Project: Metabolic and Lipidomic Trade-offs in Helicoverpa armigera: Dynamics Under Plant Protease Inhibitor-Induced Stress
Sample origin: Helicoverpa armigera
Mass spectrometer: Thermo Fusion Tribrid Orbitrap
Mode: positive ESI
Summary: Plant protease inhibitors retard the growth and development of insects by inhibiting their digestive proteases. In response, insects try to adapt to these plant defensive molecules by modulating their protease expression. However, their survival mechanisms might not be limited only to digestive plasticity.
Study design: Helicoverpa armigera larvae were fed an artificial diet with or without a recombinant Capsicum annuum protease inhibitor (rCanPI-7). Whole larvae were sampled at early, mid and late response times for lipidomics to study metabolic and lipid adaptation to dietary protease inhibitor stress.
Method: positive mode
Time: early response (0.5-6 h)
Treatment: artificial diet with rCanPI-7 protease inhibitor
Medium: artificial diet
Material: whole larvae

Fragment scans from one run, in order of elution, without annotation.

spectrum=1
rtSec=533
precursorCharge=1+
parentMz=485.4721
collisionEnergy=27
peak_mz;INTENSITY
200.1996;0.096
201.2031;0.061
228.2307;0.045
229.2341;0.039
256.2617;0.044
257.2652;0.047
284.2646;0.040
311.2924;0.044
312.2958;0.085
485.4727;1.000

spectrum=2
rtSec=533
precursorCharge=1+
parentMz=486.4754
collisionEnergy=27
peak_mz;INTENSITY
200.1996;0.069
201.2031;0.065
228.2308;0.029
229.2341;0.040
257.2652;0.041
284.2648;0.034
285.2681;0.028
312.2958;0.051
313.2989;0.057
486.4758;1.000

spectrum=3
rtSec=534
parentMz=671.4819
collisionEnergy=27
peak_mz;INTENSITY
184.0722;0.055
333.2016;0.010
335.2170;0.137
337.2709;0.009
357.1987;0.007
391.2432;0.067
531.3625;0.008
671.4814;1.000

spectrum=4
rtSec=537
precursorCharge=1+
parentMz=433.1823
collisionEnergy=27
peak_mz;INTENSITY
167.0692;0.015
173.5024;0.019
433.1768;1.000

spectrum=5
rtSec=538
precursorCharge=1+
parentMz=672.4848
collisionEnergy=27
peak_mz;INTENSITY
89.0593;0.070
133.0852;0.089
177.1111;0.023
184.0719;0.045
228.2308;0.091
335.2172;0.047
336.2202;0.046
391.2422;0.030
392.2450;0.048
672.4845;1.000

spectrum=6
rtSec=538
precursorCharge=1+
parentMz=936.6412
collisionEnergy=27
peak_mz;INTENSITY
179.1055;1.000
219.1729;0.199
263.1623;0.573
415.1722;0.169
416.1754;0.249
472.2390;0.213
528.2999;0.279
529.3046;0.171
732.4926;0.482
901.5770;0.371

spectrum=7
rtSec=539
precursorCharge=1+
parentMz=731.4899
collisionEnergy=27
peak_mz;INTENSITY
184.0722;0.102
451.2514;0.238
590.4829;0.030
731.4889;1.000

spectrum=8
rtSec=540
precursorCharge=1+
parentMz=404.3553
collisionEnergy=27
peak_mz;INTENSITY
80.8760;0.012
88.1031;0.012
148.8248;0.014
148.8348;0.016
148.8449;0.034
148.8544;0.018
148.8760;0.012
159.1214;0.011
345.0652;0.012
404.3553;1.000

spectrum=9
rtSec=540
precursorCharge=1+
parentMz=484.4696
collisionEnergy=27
peak_mz;INTENSITY
200.1997;0.124
228.2308;0.116
255.2303;0.084
256.2619;0.105
283.2614;0.095
311.2925;0.102
484.4697;1.000

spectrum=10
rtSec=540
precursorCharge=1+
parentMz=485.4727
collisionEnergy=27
peak_mz;INTENSITY
200.1996;0.072
201.2031;0.044
228.2307;0.064
229.2342;0.058
256.2337;0.043
256.2617;0.052
257.2652;0.052
284.2647;0.055
312.2958;0.065
485.4727;1.000

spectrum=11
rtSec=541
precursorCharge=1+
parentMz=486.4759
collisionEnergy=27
peak_mz;INTENSITY
200.1994;0.047
201.2030;0.047
228.2308;0.042
229.2340;0.056
256.2334;0.037
257.2653;0.049
284.2643;0.042
312.2955;0.044
313.2983;0.041
486.4756;1.000

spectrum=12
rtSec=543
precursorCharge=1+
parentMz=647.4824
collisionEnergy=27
peak_mz;INTENSITY
148.8410;0.018
184.0721;0.427
206.1891;0.024
335.2171;0.138
391.2428;0.069
488.4434;0.031
647.4811;1.000

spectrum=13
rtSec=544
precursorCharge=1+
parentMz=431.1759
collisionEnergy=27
peak_mz;INTENSITY
158.9632;0.007
431.1759;1.000

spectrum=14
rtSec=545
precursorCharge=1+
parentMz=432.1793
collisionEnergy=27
peak_mz;INTENSITY
432.1100;0.006
432.1234;0.005
432.1789;1.000
432.2489;0.008

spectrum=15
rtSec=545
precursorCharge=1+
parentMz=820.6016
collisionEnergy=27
peak_mz;INTENSITY
184.0721;1.000
637.4759;0.138
761.4678;0.042
820.6082;0.053

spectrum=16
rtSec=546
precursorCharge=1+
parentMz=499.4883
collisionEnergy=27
peak_mz;INTENSITY
226.9497;0.035
242.2464;0.051
243.2496;0.046
256.2618;0.073
257.2651;0.075
269.2456;0.061
270.2492;0.077
283.2616;0.035
284.2645;0.049
499.4880;1.000

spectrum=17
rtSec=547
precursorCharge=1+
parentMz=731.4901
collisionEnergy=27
peak_mz;INTENSITY
168.8982;0.016
180.0400;0.017
184.0415;0.015
184.0721;0.209
431.2845;0.018
449.2953;0.021
451.2510;0.249
615.2671;0.017
647.8081;0.015
731.4874;1.000

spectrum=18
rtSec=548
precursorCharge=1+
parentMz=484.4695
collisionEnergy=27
peak_mz;INTENSITY
200.1995;0.123
228.2306;0.112
255.2301;0.084
256.2617;0.107
283.2612;0.086
311.2922;0.105
484.4691;1.000

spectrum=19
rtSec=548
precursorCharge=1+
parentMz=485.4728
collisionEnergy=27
peak_mz;INTENSITY
200.1996;0.074
201.2031;0.048
228.2307;0.055
229.2340;0.042
256.2336;0.042
256.2617;0.049
257.2652;0.058
284.2645;0.055
312.2957;0.066
485.4725;1.000

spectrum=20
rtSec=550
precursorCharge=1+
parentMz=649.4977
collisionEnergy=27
peak_mz;INTENSITY
129.0651;0.042
130.0491;0.065
147.0755;0.042
184.0721;0.106
261.2196;0.013
313.2713;0.012
337.2325;0.178
393.2586;0.057
407.2872;0.008
649.4968;1.000

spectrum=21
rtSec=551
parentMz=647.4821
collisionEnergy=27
peak_mz;INTENSITY
184.0721;0.163
313.2720;0.013
335.2169;0.119
391.2435;0.071
488.4443;0.007
507.3634;0.010
547.3936;0.011
647.4810;1.000

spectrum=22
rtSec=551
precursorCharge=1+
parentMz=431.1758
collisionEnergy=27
peak_mz;INTENSITY
90.9762;0.011
158.9630;0.015
165.0899;0.009
226.9499;0.009
431.1758;1.000

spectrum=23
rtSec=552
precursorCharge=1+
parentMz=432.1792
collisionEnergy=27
peak_mz;INTENSITY
89.0591;0.005
133.0850;0.007
165.0898;0.007
432.1790;1.000

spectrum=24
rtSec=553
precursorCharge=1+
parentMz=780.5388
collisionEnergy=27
peak_mz;INTENSITY
184.0721;1.000
185.0756;0.211
186.0764;0.082

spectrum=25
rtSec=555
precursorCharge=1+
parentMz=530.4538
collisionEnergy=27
peak_mz;INTENSITY
109.1004;0.740
135.1158;0.418
148.8255;0.394
148.8347;0.635
148.8440;1.000
148.8539;0.594
148.8615;0.382
149.1311;0.468
341.3025;0.967
495.4006;0.975

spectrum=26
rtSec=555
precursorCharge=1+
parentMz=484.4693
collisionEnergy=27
peak_mz;INTENSITY
200.1996;0.128
228.2307;0.109
255.2302;0.088
256.2617;0.108
283.2612;0.090
311.2924;0.107
484.4692;1.000

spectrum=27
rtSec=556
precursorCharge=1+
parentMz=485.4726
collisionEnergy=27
peak_mz;INTENSITY
200.1996;0.078
201.2031;0.045
228.2306;0.058
229.2341;0.051
256.2336;0.047
256.2617;0.049
257.2651;0.056
284.2645;0.053
312.2958;0.065
485.4724;1.000

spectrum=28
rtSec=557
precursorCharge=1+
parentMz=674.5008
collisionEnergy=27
peak_mz;INTENSITY
184.0721;0.130
185.0754;0.016
335.2171;0.060
336.2205;0.047
337.2327;0.034
338.2362;0.028
391.2432;0.016
392.2463;0.018
394.2625;0.012
674.5002;1.000

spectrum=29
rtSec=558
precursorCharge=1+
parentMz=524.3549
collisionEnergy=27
peak_mz;INTENSITY
104.1063;0.373
126.0014;0.337
148.8257;0.415
148.8355;0.664
148.8460;1.000
148.8549;0.585
148.8647;0.336
184.0720;0.907
265.1732;0.322
524.3549;0.408

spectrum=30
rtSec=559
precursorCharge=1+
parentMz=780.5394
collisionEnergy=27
peak_mz;INTENSITY
184.0722;1.000
185.0757;0.210
186.0764;0.080
639.4918;0.042

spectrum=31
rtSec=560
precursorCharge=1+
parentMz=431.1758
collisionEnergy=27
peak_mz;INTENSITY
90.9761;0.019
158.9630;0.024
165.0898;0.008
167.0695;0.007
226.9499;0.016
431.1757;1.000

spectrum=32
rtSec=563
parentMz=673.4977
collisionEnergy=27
peak_mz;INTENSITY
184.0721;0.968
335.2171;0.117
337.2327;0.042
391.2428;0.045
673.4966;1.000

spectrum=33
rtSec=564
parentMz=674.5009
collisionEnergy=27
peak_mz;INTENSITY
184.0721;1.000
185.0756;0.143
674.5001;0.503

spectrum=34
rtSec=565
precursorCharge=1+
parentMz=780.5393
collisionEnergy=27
peak_mz;INTENSITY
184.0722;1.000
185.0757;0.175
186.0765;0.065
639.4925;0.045

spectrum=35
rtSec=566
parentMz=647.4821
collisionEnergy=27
peak_mz;INTENSITY
184.0722;0.038
313.2717;0.013
335.2171;0.118
391.2429;0.079
507.3623;0.008
647.4813;1.000

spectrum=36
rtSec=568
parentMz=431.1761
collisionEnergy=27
peak_mz;INTENSITY
90.9762;0.035
158.9630;0.052
165.0898;0.006
167.0688;0.009
226.9502;0.031
431.1758;1.000

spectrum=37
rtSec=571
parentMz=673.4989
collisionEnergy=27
peak_mz;INTENSITY
184.0722;1.000
673.4971;0.181

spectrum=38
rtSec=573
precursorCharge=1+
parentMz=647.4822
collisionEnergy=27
peak_mz;INTENSITY
184.0718;0.043
313.2714;0.011
335.2169;0.121
391.2426;0.086
406.3799;0.006
406.4111;0.005
647.4807;1.000

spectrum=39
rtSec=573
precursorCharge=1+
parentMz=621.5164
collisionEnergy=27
peak_mz;INTENSITY
89.0591;0.154
133.0849;0.118
148.8240;0.058
148.8427;0.127
148.8517;0.085
148.8609;0.057
325.2094;0.094
339.1885;0.084
341.2038;1.000
480.4738;0.098

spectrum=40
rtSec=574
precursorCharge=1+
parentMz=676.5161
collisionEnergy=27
peak_mz;INTENSITY
184.0721;0.090
185.0756;0.027
186.0766;0.021
277.2143;0.007
337.2327;0.046
338.2361;0.047
393.2583;0.020
394.2620;0.021
613.4766;0.012
676.5157;1.000

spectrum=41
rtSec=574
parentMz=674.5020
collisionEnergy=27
peak_mz;INTENSITY
184.0721;1.000
185.0756;0.150
674.5002;0.218

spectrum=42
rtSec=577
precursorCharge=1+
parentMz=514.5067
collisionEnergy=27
peak_mz;INTENSITY
256.2345;0.016
256.2618;0.072
257.2653;0.114
258.2684;0.059
283.2614;0.042
284.2648;0.090
285.2678;0.065
285.2953;0.021
286.2996;0.014
514.5073;1.000

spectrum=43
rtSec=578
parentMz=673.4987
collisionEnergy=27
peak_mz;INTENSITY
184.0721;1.000
673.4968;0.181

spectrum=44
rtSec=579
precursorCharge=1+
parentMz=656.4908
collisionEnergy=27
peak_mz;INTENSITY
184.0718;0.030
185.0768;0.013
224.8116;0.011
301.2113;0.012
319.2217;0.033
320.2250;0.020
375.2469;0.025
376.2508;0.025
408.2680;0.016
656.4891;1.000

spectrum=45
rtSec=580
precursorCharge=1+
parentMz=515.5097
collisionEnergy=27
peak_mz;INTENSITY
256.2618;0.047
257.2652;0.101
258.2684;0.084
259.2712;0.030
283.2612;0.021
284.2647;0.066
285.2677;0.083
285.2936;0.006
286.2704;0.041
515.5099;1.000

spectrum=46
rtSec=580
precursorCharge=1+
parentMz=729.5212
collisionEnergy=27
peak_mz;INTENSITY
184.0721;1.000
185.0756;0.130

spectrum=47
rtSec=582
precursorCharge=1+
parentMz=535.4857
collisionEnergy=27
peak_mz;INTENSITY
207.1003;0.027
208.1034;0.014
256.2617;0.294
257.2651;0.304
284.2930;0.012
285.2951;0.018
535.4855;1.000

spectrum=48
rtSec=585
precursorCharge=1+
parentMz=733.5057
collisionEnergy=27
peak_mz;INTENSITY
129.0646;0.024
130.0487;0.030
147.0755;0.020
148.8328;0.019
148.8430;0.020
184.0722;0.070
261.2186;0.020
451.2513;0.203
561.4823;0.031
733.5042;1.000

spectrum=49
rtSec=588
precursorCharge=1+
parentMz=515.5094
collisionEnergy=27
peak_mz;INTENSITY
229.2341;0.012
256.2617;0.039
257.2652;0.090
258.2684;0.074
259.2711;0.027
283.2612;0.019
284.2647;0.065
285.2676;0.079
286.2702;0.037
515.5099;1.000

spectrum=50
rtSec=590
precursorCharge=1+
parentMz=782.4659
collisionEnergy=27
peak_mz;INTENSITY
184.0725;1.000
185.0753;0.236
186.0764;0.086

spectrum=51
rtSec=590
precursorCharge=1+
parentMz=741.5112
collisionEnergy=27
peak_mz;INTENSITY
81.0695;0.052
95.0851;0.050
184.0721;0.271
598.4876;0.213
599.4905;0.176
600.4936;1.000

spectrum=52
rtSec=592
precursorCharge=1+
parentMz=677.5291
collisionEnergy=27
peak_mz;INTENSITY
184.0721;1.000
185.0756;0.290
186.0764;0.124
677.5275;0.125

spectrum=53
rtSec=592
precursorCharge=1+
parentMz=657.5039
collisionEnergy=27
peak_mz;INTENSITY
148.8445;0.033
184.0721;0.057
204.1731;0.028
319.2215;0.024
321.2378;0.086
337.2710;0.023
377.2641;0.023
498.4648;0.027
516.4624;0.044
657.5013;1.000

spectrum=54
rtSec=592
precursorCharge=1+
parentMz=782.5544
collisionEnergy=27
peak_mz;INTENSITY
184.0722;1.000
185.0756;0.237
186.0764;0.084

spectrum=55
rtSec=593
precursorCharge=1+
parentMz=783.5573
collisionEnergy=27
peak_mz;INTENSITY
184.0723;1.000
185.0756;0.323
186.0764;0.230

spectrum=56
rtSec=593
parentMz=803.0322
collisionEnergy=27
peak_mz;INTENSITY
86.0960;0.147
146.9809;0.562
184.0722;0.095
597.4844;0.183
598.4880;0.041
619.4661;1.000
620.4694;0.237
743.4581;0.241
744.4615;0.065

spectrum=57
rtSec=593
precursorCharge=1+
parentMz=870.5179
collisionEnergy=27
peak_mz;INTENSITY
86.0960;0.097
146.9809;0.288
597.4841;0.147
619.4656;1.000
743.4575;0.482
802.5307;0.465

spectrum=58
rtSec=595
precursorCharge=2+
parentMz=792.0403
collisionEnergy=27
peak_mz;INTENSITY
86.0960;0.060
146.9809;0.105
184.0722;1.000
619.4659;0.277
620.4692;0.103
743.4578;0.162
744.4615;0.061
780.5491;0.087
802.5309;0.182
803.5344;0.069

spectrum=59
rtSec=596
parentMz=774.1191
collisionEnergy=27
peak_mz;INTENSITY
184.0721;1.000
185.0756;0.041

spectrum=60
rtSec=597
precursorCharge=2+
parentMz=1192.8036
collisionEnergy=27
peak_mz;INTENSITY
86.0960;0.102
146.9808;0.208
173.5026;0.096
597.4858;0.090
619.4659;0.827
620.4690;0.215
743.4575;0.644
744.4620;0.188
802.5305;1.000
803.5339;0.282

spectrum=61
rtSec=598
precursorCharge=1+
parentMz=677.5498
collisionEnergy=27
peak_mz;INTENSITY
184.0722;1.000
185.0756;0.302
186.0764;0.128

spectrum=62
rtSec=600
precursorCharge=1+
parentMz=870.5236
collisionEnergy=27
peak_mz;INTENSITY
86.0960;0.101
146.9808;0.301
597.4839;0.144
619.4656;1.000
743.4575;0.444
802.5305;0.481

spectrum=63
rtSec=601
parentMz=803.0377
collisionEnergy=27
peak_mz;INTENSITY
86.0960;0.158
146.9809;0.567
184.0721;0.201
597.4841;0.182
598.4875;0.041
619.4658;1.000
620.4692;0.233
743.4577;0.250
744.4614;0.071

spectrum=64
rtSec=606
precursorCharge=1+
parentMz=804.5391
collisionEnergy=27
peak_mz;INTENSITY
86.0960;0.071
146.9808;0.138
184.0721;1.000
599.4907;0.046
620.4694;0.063
621.4727;0.224
745.4641;0.072
804.5344;0.046

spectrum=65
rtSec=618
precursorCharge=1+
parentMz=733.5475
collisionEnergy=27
peak_mz;INTENSITY
184.0721;1.000
185.0757;0.354
186.0764;0.272

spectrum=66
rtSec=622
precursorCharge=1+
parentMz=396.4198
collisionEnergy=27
peak_mz;INTENSITY
228.2307;0.012
396.4172;1.000

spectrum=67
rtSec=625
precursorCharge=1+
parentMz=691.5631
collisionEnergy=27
peak_mz;INTENSITY
129.0650;0.214
130.0490;0.281
147.0754;0.151
184.0720;1.000
185.0755;0.284
186.0762;0.114
263.2352;0.054
409.3029;0.073

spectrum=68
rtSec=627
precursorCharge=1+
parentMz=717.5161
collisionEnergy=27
peak_mz;INTENSITY
184.0721;1.000
574.4874;0.151
575.4905;0.115
576.4936;0.596

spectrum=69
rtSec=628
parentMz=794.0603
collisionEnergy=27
peak_mz;INTENSITY
86.0960;0.081
146.9809;0.165
184.0721;1.000
599.5000;0.049
621.4815;0.241
622.4848;0.089
745.4733;0.070

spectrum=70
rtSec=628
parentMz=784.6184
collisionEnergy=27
peak_mz;INTENSITY
184.0724;1.000
185.0754;0.247
186.0764;0.091

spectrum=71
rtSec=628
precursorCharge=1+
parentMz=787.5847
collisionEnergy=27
peak_mz;INTENSITY
86.0960;0.042
184.0722;1.000
185.0757;0.436
186.0765;0.559
187.0800;0.181
188.0810;0.053
601.5155;0.120
602.5186;0.588

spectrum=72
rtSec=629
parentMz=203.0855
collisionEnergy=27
peak_mz;INTENSITY
88.8978;0.865
91.8848;0.792
120.8962;1.000
125.0953;0.888

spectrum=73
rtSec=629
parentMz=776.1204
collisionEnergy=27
peak_mz;INTENSITY
148.8262;0.079
148.8385;0.115
148.8468;0.107
148.8491;0.157
148.8603;0.098
184.0721;1.000
415.7413;0.079
575.5010;0.153
576.5066;0.099
590.5183;0.094

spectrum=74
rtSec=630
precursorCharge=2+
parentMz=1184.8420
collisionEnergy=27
peak_mz;INTENSITY
86.0960;0.066
146.9809;0.104
184.0721;1.000
621.4813;0.268
622.4844;0.084
745.4730;0.216
782.5645;0.190
783.5674;0.071
804.5463;0.340
805.5492;0.124

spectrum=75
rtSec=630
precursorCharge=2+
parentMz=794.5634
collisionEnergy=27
peak_mz;INTENSITY
146.9809;0.104
184.0721;1.000
185.0757;0.077
621.4816;0.181
622.4849;0.170
745.4734;0.100
746.4765;0.119
783.5682;0.070
804.5464;0.127
805.5499;0.153

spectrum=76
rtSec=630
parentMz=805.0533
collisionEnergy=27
peak_mz;INTENSITY
86.0961;0.154
146.9810;0.615
465.2349;0.051
599.5000;0.197
621.4818;1.000
622.4851;0.218
745.4736;0.271
746.4771;0.068

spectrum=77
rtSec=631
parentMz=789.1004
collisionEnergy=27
peak_mz;INTENSITY
86.0959;0.074
184.0721;1.000
185.0759;0.242
186.0764;0.373
187.0797;0.137
188.0809;0.067
575.4999;0.107
599.4990;0.124
602.5188;0.123
603.5222;0.290

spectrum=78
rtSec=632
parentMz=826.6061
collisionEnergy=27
peak_mz;INTENSITY
184.0721;1.000
782.5645;0.083

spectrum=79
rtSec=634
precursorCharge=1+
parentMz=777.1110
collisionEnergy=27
peak_mz;INTENSITY
148.8257;0.084
148.8376;0.182
148.8486;0.156
148.8588;0.117
183.9694;0.086
184.0720;1.000
261.2975;0.071
283.7918;0.071
480.3412;0.073
601.5128;0.085

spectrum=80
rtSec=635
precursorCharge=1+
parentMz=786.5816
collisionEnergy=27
peak_mz;INTENSITY
86.0960;0.043
184.0722;1.000
185.0757;0.409
186.0765;0.401
187.0799;0.086
601.5153;0.117

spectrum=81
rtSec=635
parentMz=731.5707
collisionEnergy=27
peak_mz;INTENSITY
184.0721;1.000
185.0755;0.056

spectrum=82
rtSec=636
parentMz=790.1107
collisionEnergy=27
peak_mz;INTENSITY
148.8212;0.090
148.8327;0.171
148.8460;0.131
148.8538;0.115
148.8660;0.105
184.0719;0.911
185.0755;0.217
186.0765;0.093
601.5143;1.000
787.1513;0.094

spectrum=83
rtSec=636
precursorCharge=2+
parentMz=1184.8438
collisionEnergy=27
peak_mz;INTENSITY
146.9809;0.097
184.0722;1.000
621.4815;0.287
622.4845;0.079
745.4733;0.224
746.4773;0.073
782.5649;0.208
783.5681;0.077
804.5464;0.355
805.5498;0.143

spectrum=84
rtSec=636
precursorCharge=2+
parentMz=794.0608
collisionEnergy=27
peak_mz;INTENSITY
86.0960;0.061
146.9809;0.108
184.0721;1.000
621.4816;0.270
622.4847;0.092
745.4733;0.169
746.4768;0.067
782.5649;0.096
804.5465;0.211
805.5497;0.087

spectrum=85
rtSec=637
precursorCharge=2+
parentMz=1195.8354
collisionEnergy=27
peak_mz;INTENSITY
86.0960;0.107
146.9809;0.278
599.5012;0.096
621.4814;0.800
622.4848;0.272
745.4733;0.687
746.4767;0.206
804.5464;1.000
805.5495;0.399
806.5527;0.041

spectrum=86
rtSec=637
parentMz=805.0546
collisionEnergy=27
peak_mz;INTENSITY
86.0961;0.154
146.9810;0.594
465.2350;0.044
599.4999;0.200
600.5031;0.042
621.4818;1.000
622.4850;0.221
745.4736;0.279
746.4771;0.064

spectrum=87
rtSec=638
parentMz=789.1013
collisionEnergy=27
peak_mz;INTENSITY
95.0849;0.046
184.0721;1.000
185.0756;0.196
186.0763;0.208
187.0797;0.106
408.0604;0.047
575.4987;0.050
599.5014;0.044
602.5201;0.073
603.5248;0.201

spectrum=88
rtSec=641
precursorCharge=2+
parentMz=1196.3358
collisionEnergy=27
peak_mz;INTENSITY
563.2239;0.953
564.2275;0.721
621.4816;0.968
676.3519;0.564
729.2855;0.546
730.2896;0.693
732.4144;0.603
745.4733;0.716
804.5463;1.000
805.5501;0.702

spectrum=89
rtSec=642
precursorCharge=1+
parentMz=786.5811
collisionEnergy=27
peak_mz;INTENSITY
86.0960;0.045
184.0722;1.000
185.0757;0.393
186.0764;0.385
187.0799;0.089
601.5153;0.125

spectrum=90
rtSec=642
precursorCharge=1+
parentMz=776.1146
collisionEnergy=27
peak_mz;INTENSITY
86.0957;0.048
146.9807;0.093
184.0721;1.000
185.0754;0.071
405.8488;0.049
575.4993;0.046
583.4702;0.052
590.5215;0.099

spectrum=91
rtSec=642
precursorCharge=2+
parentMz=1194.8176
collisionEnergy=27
peak_mz;INTENSITY
563.2238;1.000
619.2861;0.571
675.3484;0.639
729.2859;0.910
731.4108;0.722
785.3482;0.388
787.4732;0.205
804.5460;0.182
841.4102;0.192
843.5354;0.167

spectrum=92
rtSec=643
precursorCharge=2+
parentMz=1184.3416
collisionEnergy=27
peak_mz;INTENSITY
86.0960;0.069
146.9808;0.106
173.4987;0.056
184.0721;1.000
621.4813;0.312
622.4847;0.063
745.4730;0.261
782.5644;0.242
804.5460;0.444
805.5506;0.080

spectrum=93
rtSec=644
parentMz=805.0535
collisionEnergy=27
peak_mz;INTENSITY
86.0960;0.148
146.9809;0.581
465.2348;0.048
599.4999;0.204
600.5036;0.043
621.4818;1.000
622.4850;0.214
745.4736;0.270
746.4771;0.070

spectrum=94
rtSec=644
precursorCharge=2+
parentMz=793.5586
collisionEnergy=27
peak_mz;INTENSITY
146.9809;0.106
184.0722;1.000
599.4997;0.047
604.5345;0.056
621.4816;0.314
622.4847;0.047
745.4734;0.199
782.5651;0.112
804.5466;0.262
805.5502;0.047

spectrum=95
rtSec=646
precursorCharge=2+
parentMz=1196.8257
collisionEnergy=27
peak_mz;INTENSITY
146.9809;0.521
564.2273;0.514
621.4816;0.897
622.4849;0.882
730.2892;0.436
745.4729;0.708
746.4770;0.649
804.5463;0.918
805.5497;1.000
806.5535;0.404

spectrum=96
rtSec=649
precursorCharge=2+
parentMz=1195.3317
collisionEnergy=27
peak_mz;INTENSITY
563.2237;1.000
619.2861;0.543
621.4811;0.480
675.3482;0.557
729.2856;0.719
730.2890;0.203
731.4106;0.631
745.4726;0.373
785.3480;0.275
804.5460;0.674

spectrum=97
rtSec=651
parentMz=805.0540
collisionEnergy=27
peak_mz;INTENSITY
86.0960;0.155
146.9810;0.589
465.2350;0.048
599.4999;0.202
600.5037;0.041
621.4818;1.000
622.4850;0.211
745.4736;0.263
746.4771;0.072

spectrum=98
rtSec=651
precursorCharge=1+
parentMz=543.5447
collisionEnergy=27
peak_mz;INTENSITY
256.2618;0.033
257.2652;0.071
258.2683;0.052
285.2679;0.025
285.2961;0.029
286.2994;0.027
312.2957;0.043
313.2988;0.058
314.3016;0.034
543.5412;1.000

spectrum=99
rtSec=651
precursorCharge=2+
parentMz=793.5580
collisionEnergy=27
peak_mz;INTENSITY
146.9809;0.173
184.0721;1.000
604.5342;0.505
610.4849;0.224
621.4813;0.303
734.4769;0.163
745.4733;0.193
782.5645;0.112
793.5496;0.200
804.5466;0.245

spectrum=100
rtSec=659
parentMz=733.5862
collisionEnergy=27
peak_mz;INTENSITY
184.0722;1.000
185.0755;0.107

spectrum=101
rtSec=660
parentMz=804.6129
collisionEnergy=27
peak_mz;INTENSITY
86.0960;0.147
146.9808;0.506
184.0721;0.269
197.0795;0.272
465.2347;0.042
599.4995;0.190
621.4812;1.000
745.4731;0.288

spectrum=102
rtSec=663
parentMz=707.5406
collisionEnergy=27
peak_mz;INTENSITY
184.0721;1.000
185.0755;0.243
186.0765;0.178
187.0798;0.041

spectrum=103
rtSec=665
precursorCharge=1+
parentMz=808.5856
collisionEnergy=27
peak_mz;INTENSITY
86.0959;0.059
146.9808;0.133
184.0720;1.000
603.5219;0.043
624.5002;0.060
625.5034;0.217
749.4951;0.070

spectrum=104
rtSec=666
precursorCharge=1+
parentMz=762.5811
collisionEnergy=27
peak_mz;INTENSITY
184.0721;1.000
185.0756;0.450
186.0764;0.472
187.0798;0.107

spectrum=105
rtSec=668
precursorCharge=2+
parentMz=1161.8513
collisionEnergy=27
peak_mz;INTENSITY
86.0959;0.079
146.9808;0.086
184.0721;1.000
597.4813;0.138
623.4963;0.073
721.4737;0.145
758.5643;0.147
780.5466;0.264
781.5486;0.082
806.5624;0.119

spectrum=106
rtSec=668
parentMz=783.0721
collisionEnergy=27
peak_mz;INTENSITY
184.0722;1.000

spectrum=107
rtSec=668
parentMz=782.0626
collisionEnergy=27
peak_mz;INTENSITY
184.0722;1.000

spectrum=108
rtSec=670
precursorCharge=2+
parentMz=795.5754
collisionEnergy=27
peak_mz;INTENSITY
86.0960;0.055
146.9808;0.117
184.0721;1.000
601.5145;0.041
623.4968;0.299
624.4999;0.058
747.4889;0.188
784.5798;0.113
806.5617;0.252
807.5655;0.059

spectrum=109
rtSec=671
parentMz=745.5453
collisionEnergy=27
peak_mz;INTENSITY
184.0721;1.000
604.5250;0.094

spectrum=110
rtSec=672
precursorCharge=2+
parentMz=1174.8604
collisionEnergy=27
peak_mz;INTENSITY
86.0960;0.067
146.9809;0.111
184.0721;1.000
597.4821;0.078
623.4969;0.180
747.4888;0.150
780.5465;0.136
784.5803;0.111
806.5620;0.228
807.5656;0.094

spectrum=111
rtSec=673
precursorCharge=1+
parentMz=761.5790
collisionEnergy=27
peak_mz;INTENSITY
184.0723;1.000
185.0756;0.361
186.0764;0.257

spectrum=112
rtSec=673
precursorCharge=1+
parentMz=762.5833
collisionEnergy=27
peak_mz;INTENSITY
86.0960;0.046
184.0721;1.000
185.0756;0.443
186.0764;0.452
187.0798;0.107

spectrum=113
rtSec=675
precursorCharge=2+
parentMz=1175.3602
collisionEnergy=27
peak_mz;INTENSITY
86.0960;0.077
146.9808;0.102
184.0721;1.000
623.4971;0.137
624.4993;0.082
747.4897;0.109
780.5467;0.108
784.5804;0.092
806.5613;0.183
807.5656;0.125

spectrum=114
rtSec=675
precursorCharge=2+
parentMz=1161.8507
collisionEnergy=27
peak_mz;INTENSITY
146.9809;0.119
184.0721;1.000
597.4818;0.159
623.4969;0.099
721.4731;0.145
747.4890;0.082
758.5642;0.149
780.5466;0.258
781.5496;0.089
806.5617;0.134

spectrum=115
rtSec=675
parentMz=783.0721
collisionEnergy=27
peak_mz;INTENSITY
184.0723;1.000

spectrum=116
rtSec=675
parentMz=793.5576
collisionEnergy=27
peak_mz;INTENSITY
86.0960;0.292
146.9808;1.000
575.4997;0.188
597.4819;0.763
601.5143;0.175
604.5358;0.175
623.4969;0.726
721.4729;0.278
747.4880;0.227
780.5470;0.194

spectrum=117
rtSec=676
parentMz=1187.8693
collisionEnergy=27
peak_mz;INTENSITY
86.0959;0.088
146.9808;0.141
184.0721;1.000
601.5150;0.057
623.4966;0.222
624.4997;0.086
747.4884;0.120
784.5793;0.065
806.5616;0.108
807.5660;0.050

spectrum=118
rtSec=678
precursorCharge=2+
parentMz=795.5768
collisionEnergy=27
peak_mz;INTENSITY
86.0960;0.049
146.9808;0.112
184.0721;1.000
601.5148;0.045
623.4969;0.259
624.5009;0.049
747.4888;0.194
784.5801;0.111
806.5618;0.227
807.5660;0.048
